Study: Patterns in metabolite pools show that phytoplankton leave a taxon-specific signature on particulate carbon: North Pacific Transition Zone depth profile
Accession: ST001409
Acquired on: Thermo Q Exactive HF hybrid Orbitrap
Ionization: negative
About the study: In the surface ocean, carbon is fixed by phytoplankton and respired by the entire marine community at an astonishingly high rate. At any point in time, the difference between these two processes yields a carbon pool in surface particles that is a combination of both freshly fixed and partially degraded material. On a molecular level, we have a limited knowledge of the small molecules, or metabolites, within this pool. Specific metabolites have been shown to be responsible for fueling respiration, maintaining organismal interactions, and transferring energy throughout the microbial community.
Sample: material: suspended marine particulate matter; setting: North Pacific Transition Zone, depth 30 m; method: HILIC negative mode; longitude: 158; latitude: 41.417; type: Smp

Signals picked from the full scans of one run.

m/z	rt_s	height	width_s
60.870	18	8.0e5	8
60.983	20	1.1e6	6
103.039	24	1.7e6	22
60.983	32	1.1e6	14
60.870	32	8.0e5	17
116.928	33	1.6e6	57
60.967	33	1.0e6	16
60.008	39	2.9e6	17
106.040	42	3.1e6	4
107.035	42	6.9e5	16
60.983	44	1.0e6	5
114.935	46	2.7e6	10
83.024	50	9.9e5	5
61.115	55	8.5e5	44
60.870	55	7.8e5	11
114.935	55	2.8e6	7
103.039	55	1.6e6	30
60.967	56	1.1e6	6
60.983	57	1.1e6	8
60.008	61	2.9e6	13
60.983	62	1.1e6	13
106.040	65	2.7e6	4
83.024	65	1.2e6	4
103.039	66	1.7e6	10
106.040	68	2.4e6	4
60.870	68	7.7e5	13
114.935	70	2.7e6	8
94.980	75	1.6e6	76
114.935	76	2.4e6	13
106.040	78	5.0e6	4
83.024	78	1.6e6	4
107.035	78	1.1e6	5
109.040	78	8.9e5	4
91.029	78	6.6e5	5
60.870	79	7.4e5	10
60.983	83	1.0e6	6
61.001	86	1.1e6	4
94.980	88	1.4e6	5
60.870	88	8.0e5	6
116.928	90	9.8e5	59
94.980	93	1.5e6	91
106.040	95	2.5e6	4
103.039	95	1.7e6	40
247.171	95	9.1e5	5
60.870	96	8.8e5	9
289.182	97	1.5e6	5
338.239	97	6.5e5	6
331.192	98	1.2e6	7
114.935	98	2.5e6	5
60.967	98	1.4e6	5
61.001	99	1.2e6	39
212.075	100	1.5e7	570
333.208	100	5.5e6	7
171.139	102	2.2e6	5
186.154	102	1.0e6	5
263.166	102	8.0e5	5
349.203	103	1.6e6	8
206.043	103	9.5e5	7
60.983	104	1.1e6	11
372.245	105	7.4e5	6
157.123	106	6.1e6	5
172.139	106	2.4e6	5
106.040	106	1.2e6	5
114.935	108	2.8e6	25
194.043	108	1.5e6	7
60.983	110	1.2e6	9
60.870	110	7.9e5	5
143.107	111	2.4e6	6
356.250	111	9.5e5	7
194.559	112	9.8e5	7
61.017	119	8.9e5	7
129.091	120	1.0e6	6
60.008	121	2.6e6	62
106.040	121	1.5e6	5
83.024	121	1.1e6	4
243.172	121	9.4e5	10
61.017	121	8.6e5	4
156.012	123	1.8e6	567
103.039	123	1.7e6	12
60.983	124	1.1e6	14
60.870	124	7.0e5	10
114.935	131	2.5e6	16
229.156	131	1.2e6	9
115.076	134	5.1e6	5
91.021	135	6.0e6	5
293.151	139	8.1e5	4
237.125	139	7.7e5	6
103.039	140	1.8e6	15
166.054	145	9.5e6	569
114.935	145	1.6e6	5
60.983	147	9.9e5	8
106.040	148	2.2e6	5
61.017	148	1.0e6	19
60.967	149	1.1e6	12
114.935	151	2.1e6	6
60.008	151	2.1e6	16
60.983	152	1.1e6	5
114.935	155	1.9e6	4
60.870	155	6.8e5	7
60.008	159	3.2e6	7
106.040	159	2.6e6	4
83.024	159	9.1e5	4
109.040	159	7.4e5	4
103.039	160	1.8e6	8
60.008	162	3.0e6	22
103.039	162	1.9e6	13
61.001	162	1.3e6	106
60.983	165	1.1e6	19
60.967	165	1.0e6	7
96.969	165	8.5e5	41
106.040	166	2.3e6	5
61.017	166	1.1e6	10
83.024	166	9.8e5	5
60.967	169	1.1e6	6
339.905	170	1.2e6	199
337.907	171	2.6e6	100
116.934	171	1.3e6	42
106.040	173	4.1e6	4
83.024	173	2.0e6	4
107.035	173	9.9e5	5
109.040	173	8.5e5	4
125.035	180	7.6e5	25
61.115	180	8.3e5	13
60.870	180	7.6e5	25
96.959	182	4.3e6	4
124.991	184	9.4e5	11
121.029	186	7.8e5	26
60.967	188	1.1e6	5
60.983	191	1.2e6	16
116.934	194	1.5e6	21
114.935	197	3.4e6	50
61.017	198	8.7e5	7
60.008	201	2.2e6	25
106.040	203	2.7e6	5
60.982	203	8.0e5	5
107.035	203	7.9e5	5
103.039	204	1.7e6	14
83.024	205	7.4e5	7
60.870	206	7.5e5	13
60.983	212	7.6e5	5
196.910	212	7.4e5	10
201.124	212	7.2e5	16
60.983	214	1.2e6	15
60.983	228	1.2e6	17
61.001	228	9.3e5	7
106.040	229	2.3e6	4
83.024	229	8.2e5	4
60.967	232	1.2e6	9
60.870	245	6.7e5	13
60.983	254	1.1e6	17
83.024	255	1.2e6	4
103.039	259	1.5e6	19
60.983	266	1.1e6	6
106.040	268	2.9e6	4
107.035	268	7.9e5	4
103.039	273	1.5e6	13
60.983	274	1.2e6	9
61.002	274	8.6e5	6
61.017	279	9.8e5	7
134.046	280	2.5e6	32
83.024	283	9.0e5	4
61.002	285	6.6e5	15
106.040	287	2.5e6	4
107.035	287	7.2e5	5
60.008	289	2.2e6	151
60.983	292	1.2e6	17
83.024	293	7.4e5	8
60.870	295	8.2e5	5
248.974	296	1.6e7	450
60.967	296	1.4e6	11
60.870	302	7.0e5	15
60.983	303	1.2e6	10
116.934	306	2.2e6	5
106.040	309	2.2e6	4
83.024	309	1.1e6	5
60.983	309	9.5e5	10
339.905	311	1.4e6	104
168.033	311	8.2e5	28
188.905	313	7.0e5	9
114.935	314	8.3e6	24
306.769	314	1.6e6	10
217.836	314	1.6e6	13
203.869	314	1.5e6	21
126.904	314	1.6e7	9
316.740	314	4.2e6	9
116.934	314	3.8e6	24
215.838	314	3.3e6	14
318.738	314	2.1e6	7
304.771	314	2.1e6	9
443.645	314	1.5e6	8
60.870	314	7.9e5	6
438.808	314	7.5e5	11
445.643	314	6.9e5	8
205.867	315	1.4e6	18
60.983	315	1.2e6	6
106.040	317	3.8e6	6
107.035	317	6.6e5	6
109.040	317	6.6e5	8
61.987	324	2.2e7	14
60.983	324	1.1e6	13
